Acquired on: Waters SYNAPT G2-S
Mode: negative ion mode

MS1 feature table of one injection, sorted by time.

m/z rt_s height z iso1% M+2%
253.050 43 2.5e3 - - -
638.928 43 2.5e3 - - -
181.029 43 2.3e3 - - -
493.929 43 2.2e3 - - -
239.017 43 2.1e3 - - -
726.076 43 2.0e3 - - -
640.923 43 1.7e3 - - -
140.012 43 1.7e3 - - -
106.981 43 1.5e3 - - -
120.013 43 1.3e3 - - -
243.965 43 1.2e3 - - -
323.029 43 8.5e2 - - -
94.925 43 6.5e2 - - -
764.033 44 3.9e3 - - -
202.035 44 3.7e3 - - -
432.087 44 3.6e3 - - -
249.022 44 3.5e3 - - -
215.032 44 3.2e3 - - -
307.073 44 2.7e3 - - -
125.003 44 2.4e3 - - -
127.051 44 2.4e3 - - -
368.059 44 1.9e3 - - -
376.100 44 1.8e3 - - -
101.025 44 1.7e3 - - -
433.055 44 1.7e3 - - -
165.040 44 1.4e3 - - -
742.052 44 1.3e3 - - -
87.009 44 1.1e3 - - -
601.065 44 1.1e3 - - -
80.965 44 9.8e2 - - -
307.113 44 7.8e2 - - -
81.953 44 7.2e2 - - -
211.039 44 5.7e2 - - -
109.040 44 5.4e2 - - -
379.082 46 3.5e3 - - -
302.051 46 2.5e3 - - -
196.028 46 2.2e3 - - -
282.027 46 2.0e3 - - -
298.022 46 1.9e3 - - -
139.985 46 1.8e3 - - -
256.060 46 1.8e3 - - -
235.038 46 1.5e3 - - -
315.024 46 1.5e3 - - -
292.059 46 1.2e3 - - -
330.997 46 1.1e3 - - -
295.035 46 1.0e3 - - -
114.020 46 9.1e2 - - -
124.990 46 8.0e2 - - -
161.046 46 7.6e2 - - -
220.083 46 6.5e2 - - -
151.985 47 2.8e3 - - -
374.086 47 2.3e3 - - -
290.087 47 2.0e3 - - -
281.027 47 2.0e3 - - -
284.124 47 1.9e3 - - -
129.019 47 1.8e3 - - -
324.092 47 1.7e3 - - -
274.104 47 1.4e3 - - -
240.018 47 1.3e3 - - -
163.040 47 1.0e3 - - -
170.046 47 1.0e3 - - -
71.014 47 1.0e3 - - -
187.109 47 8.9e2 - - -
309.107 47 8.3e2 - - -
225.985 47 5.4e2 - - -
173.093 47 5.0e2 - - -
283.104 48 1.3e3 - - -
160.062 48 7.7e2 - - -
537.959 48 5.2e2 - - -
292.080 49 3.5e3 - - -
431.139 49 2.5e3 - - -
301.059 49 2.2e3 - - -
276.033 49 1.5e3 - - -
131.046 49 1.5e3 - - -
327.063 49 1.2e3 - - -
137.036 49 8.6e2 - - -
112.052 49 7.6e2 - - -
118.051 50 3.8e3 - - -
257.112 50 3.3e3 - - -
337.012 50 3.2e3 - - -
226.070 50 2.3e3 - - -
88.041 50 2.3e3 - - -
104.036 50 2.3e3 - - -
269.026 50 2.2e3 - - -
251.993 50 1.8e3 - - -
111.020 50 1.7e3 - - -
223.033 50 1.4e3 - - -
132.013 50 3.8e2 - - -
191.995 51 2.7e3 - - -
198.050 51 2.4e3 - - -
156.028 51 1.8e3 - - -
114.056 51 1.8e3 - - -
186.038 51 1.7e3 - - -
327.968 51 1.5e3 - - -
334.024 51 1.1e3 - - -
240.974 51 9.7e2 - - -
172.024 51 9.5e2 - - -
170.043 51 9.0e2 - - -
395.957 51 8.2e2 - - -
142.013 51 7.7e2 - - -
214.016 51 6.5e2 - - -
248.054 51 6.1e2 - - -
186.940 51 5.6e2 - - -
417.983 51 4.9e2 - - -
360.973 52 3.5e3 - - -
308.960 52 3.3e3 - - -
376.948 52 3.2e3 - - -
244.031 52 2.8e3 - - -
216.031 52 2.8e3 - - -
444.933 52 2.0e3 - - -
528.896 52 1.9e3 - - -
392.921 52 1.9e3 - - -
460.908 52 1.9e3 - - -
182.044 52 1.5e3 - - -
512.921 52 1.4e3 - - -
334.049 52 1.2e3 - - -
312.018 52 1.1e3 - - -
292.002 52 1.0e3 - - -
252.046 52 1.0e3 - - -
222.049 52 9.8e2 - - -
102.957 52 8.4e2 - - -
324.934 52 8.2e2 - - -
696.817 52 7.8e2 - - -
283.264 52 7.7e2 - - -
349.997 52 6.3e2 - - -
419.990 52 6.3e2 - - -
547.926 52 5.0e2 - - -
356.045 52 3.8e2 - - -
390.881 52 3.7e2 - - -
280.908 53 3.1e3 - - -
148.044 53 2.6e3 - - -
213.086 53 2.2e3 - - -
584.805 53 2.0e3 - - -
320.033 53 1.8e3 - - -
128.960 53 1.6e3 - - -
596.884 53 1.5e3 - - -
612.856 53 1.4e3 - - -
580.908 53 1.3e3 - - -
428.961 53 1.2e3 - - -
544.869 53 1.2e3 - - -
748.831 53 1.1e3 - - -
502.843 53 1.0e3 - - -
336.007 53 9.7e2 - - -
388.021 53 9.7e2 - - -
984.740 53 9.3e2 - - -
352.005 53 9.2e2 - - -
832.792 53 9.1e2 - - -
403.994 53 8.5e2 - - -
600.778 53 8.2e2 - - -
916.753 53 7.7e2 - - -
932.726 53 7.6e2 - - -
260.006 53 7.5e2 - - -
588.895 53 7.1e2 - - -
496.947 53 6.4e2 - - -
848.766 53 6.1e2 - - -
740.847 53 4.8e2 - - -
623.928 53 4.7e2 - - -
500.843 54 3.8e3 - - -
636.817 54 3.5e3 - - -
536.883 54 3.2e3 - - -
704.804 54 3.1e3 - - -
620.844 54 3.1e3 - - -
196.947 54 2.9e3 - - -
145.099 54 2.8e3 - - -
720.778 54 2.8e3 - - -
452.922 54 2.7e3 - - -
176.044 54 2.6e3 - - -
652.792 54 2.6e3 - - -
772.791 54 2.6e3 - - -
788.764 54 2.5e3 - - -
804.739 54 2.1e3 - - -
432.856 54 2.1e3 - - -
173.104 54 2.1e3 - - -
856.752 54 2.1e3 - - -
840.778 54 1.9e3 - - -
688.830 54 1.9e3 - - -
872.726 54 1.9e3 - - -
604.870 54 1.7e3 - - -
736.753 54 1.6e3 - - -
364.869 54 1.4e3 - - -
756.816 54 1.4e3 - - -
992.727 54 1.4e3 - - -
956.687 54 1.3e3 - - -
820.714 54 1.3e3 - - -
520.909 54 1.3e3 - - -
790.763 54 1.2e3 - - -
554.855 54 1.1e3 - - -
241.092 54 1.1e3 - - -
266.933 54 1.1e3 - - -
668.765 54 1.0e3 - - -
350.893 54 1.0e3 - - -
395.980 54 1.0e3 - - -
908.764 54 1.0e3 - - -
1060.710 54 9.8e2 - - -
570.829 54 9.7e2 - - -
327.993 54 9.6e2 - - -
418.882 54 9.1e2 - - -
976.757 54 9.0e2 - - -
402.907 54 9.0e2 - - -
806.738 54 8.5e2 - - -
764.803 54 8.5e2 - - -
638.816 54 8.4e2 - - -
1160.645 54 8.3e2 - - -
349.060 54 8.3e2 - - -
824.802 54 7.6e2 - - -
672.857 54 7.5e2 - - -
890.699 54 7.3e2 - - -
555.942 54 6.9e2 - - -
380.006 54 6.9e2 - - -
722.779 54 6.2e2 - - -
1026.674 54 6.2e2 - - -
539.969 54 5.8e2 - - -
93.046 54 5.7e2 - - -
282.907 54 5.5e2 - - -
463.967 54 5.2e2 - - -
411.953 54 5.1e2 - - -
471.981 54 4.8e2 - - -
306.019 54 4.3e2 - - -
924.739 55 2.2e3 - - -
940.713 55 2.1e3 - - -
1076.686 55 1.2e3 - - -
284.018 55 4.2e2 - - -
174.956 57 3.6e3 - - -
242.944 57 1.4e3 - - -
238.931 57 9.4e2 - - -
130.966 57 7.8e2 - - -
218.983 58 6.8e2 - - -
222.984 58 6.1e2 - - -
146.029 58 5.1e2 - - -
146.046 59 8.2e2 - - -
184.877 59 6.0e2 - - -
146.984 59 5.1e2 - - -
207.003 59 4.1e2 - - -
104.035 59 3.8e2 - - -
214.049 60 5.2e2 - - -
181.967 60 4.3e2 - - -
271.005 60 4.3e2 - - -
126.003 60 3.8e2 - - -
203.018 61 7.2e2 - - -
206.003 61 6.7e2 - - -
295.040 61 6.0e2 - - -
306.063 61 5.4e2 - - -
271.003 61 4.5e2 - - -
174.040 61 3.7e2 - - -
269.123 61 3.7e2 - - -
201.136 62 7.8e2 - - -
240.995 62 6.1e2 - - -
282.958 62 5.7e2 - - -
192.989 62 3.8e2 - - -
260.057 63 3.2e3 - - -
258.042 63 1.1e3 - - -
313.149 63 6.2e2 - - -
192.034 63 5.7e2 - - -
230.065 63 3.8e2 - - -
201.038 64 4.0e3 - - -
247.045 64 2.1e3 - - -
299.068 64 9.0e2 - - -
257.114 64 7.4e2 - - -
282.028 64 7.2e2 - - -
347.037 64 6.0e2 - - -
260.021 64 5.6e2 - - -
216.052 64 5.3e2 - - -
297.070 64 4.7e2 - - -
162.894 64 4.4e2 - - -
341.036 65 2.8e3 - - -
275.032 65 2.3e3 - - -
239.067 65 2.1e3 - - -
133.015 65 1.4e3 - - -
185.994 65 1.3e3 - - -
210.044 65 1.0e3 - - -
115.004 65 7.4e2 - - -
323.029 65 4.0e2 - - -
309.046 66 2.6e3 - - -
322.059 66 1.5e3 - - -
320.045 66 7.1e2 - - -
294.978 66 6.7e2 - - -
151.297 66 5.6e2 - - -
285.022 66 3.9e2 - - -
398.045 68 3.0e3 - - -
354.081 68 2.9e3 1 20 -
298.023 68 1.5e3 - - -
208.985 68 1.3e3 - - -
353.009 68 8.2e2 - - -
189.041 68 7.5e2 - - -
441.086 68 4.9e2 - - -
129.020 68 4.6e2 - - -
151.347 68 4.3e2 - - -
173.009 68 3.7e2 - - -
304.103 69 1.6e3 - - -
345.998 69 7.1e2 - - -
369.097 69 7.0e2 - - -
134.047 69 5.2e2 - - -
298.953 69 4.6e2 - - -
382.047 70 6.4e2 - - -
226.016 71 8.1e2 - - -
338.024 71 7.8e2 - - -
310.024 71 3.9e2 - - -
429.066 71 3.8e2 - - -
200.056 72 1.1e3 - - -
215.054 72 7.0e2 - - -
110.025 72 3.8e2 - - -
264.019 72 3.7e2 - - -
306.096 73 1.9e3 - - -
318.061 73 6.6e2 - - -
237.038 73 4.7e2 - - -
347.977 73 3.7e2 - - -
427.085 74 3.0e3 1 22 -
238.025 74 3.0e3 - - -
119.050 74 2.5e3 - - -
270.036 74 1.4e3 - - -
331.091 74 1.4e3 - - -
421.077 74 1.3e3 - - -
423.111 74 1.2e3 - - -
590.115 74 1.0e3 - - -
240.022 74 9.3e2 - - -
300.023 74 9.3e2 - - -
608.159 74 7.5e2 - - -
470.128 74 7.3e2 - - -
558.180 74 7.1e2 - - -
399.096 74 7.0e2 - - -
93.035 74 6.3e2 - - -
473.090 74 6.3e2 - - -
395.113 74 6.1e2 - - -
362.023 74 5.3e2 - - -
349.107 74 5.3e2 - - -
338.087 74 5.2e2 - - -
443.061 74 4.8e2 - - -
147.067 74 4.4e2 - - -
495.001 74 4.0e2 - - -
486.218 75 2.5e3 - - -
355.125 75 1.6e3 1 22 -
401.130 75 1.5e3 - - -
327.063 75 1.2e3 - - -
554.206 75 1.2e3 1 29 -
496.174 75 1.1e3 - - -
508.200 75 1.0e3 - - -
411.087 75 1.0e3 - - -
518.156 75 9.6e2 - - -
433.067 75 8.6e2 - - -
480.202 75 6.6e2 - - -
598.229 75 6.3e2 - - -
491.098 75 6.3e2 - - -
445.155 75 5.9e2 - - -
576.189 75 5.8e2 - - -
343.992 75 5.0e2 - - -
390.047 75 4.7e2 - - -
513.143 75 4.5e2 - - -
548.187 75 4.3e2 - - -
639.295 76 1.0e3 - - -
304.071 76 5.5e2 - - -
391.100 76 4.9e2 - - -
257.118 76 4.8e2 - - -
707.280 76 4.2e2 - - -
349.118 76 4.2e2 - - -
130.051 77 1.8e3 - - -
281.111 77 1.5e3 - - -
274.038 77 7.3e2 - - -
88.041 77 3.9e2 - - -
283.128 79 4.0e3 - - -
288.107 79 8.5e2 - - -
224.023 79 8.2e2 - - -
548.252 79 7.5e2 - - -
353.075 79 5.0e2 - - -
378.075 79 4.6e2 - - -
219.983 79 4.2e2 - - -
250.036 79 3.9e2 - - -
351.077 80 1.2e3 - - -
463.164 80 8.1e2 - - -
389.160 80 5.5e2 - - -
279.994 80 5.1e2 - - -
600.273 80 3.9e2 - - -
276.017 81 9.6e2 - - -
346.137 81 7.1e2 - - -
301.120 81 6.9e2 - - -
457.152 81 6.7e2 - - -
616.239 81 5.7e2 - - -
531.152 81 4.7e2 - - -
272.019 81 4.7e2 - - -
578.177 81 4.1e2 - - -
188.046 82 2.7e3 - - -
395.176 82 6.9e2 - - -
641.207 82 6.1e2 - - -
701.330 82 4.4e2 - - -
582.167 83 6.5e2 1 49 -
409.109 83 6.0e2 - - -
299.138 83 4.9e2 - - -
429.092 83 4.8e2 - - -
256.116 84 3.8e3 - - -
361.106 84 3.2e3 - - -
103.040 84 7.3e2 - - -
186.023 84 4.4e2 - - -
409.192 84 4.4e2 - - -
300.141 84 4.4e2 - - -
572.213 85 3.0e3 - - -
277.084 85 1.4e3 - - -
494.197 85 9.2e2 - - -
647.273 85 6.1e2 - - -
562.269 85 4.8e2 - - -
444.199 85 4.3e2 - - -
298.127 85 4.2e2 - - -
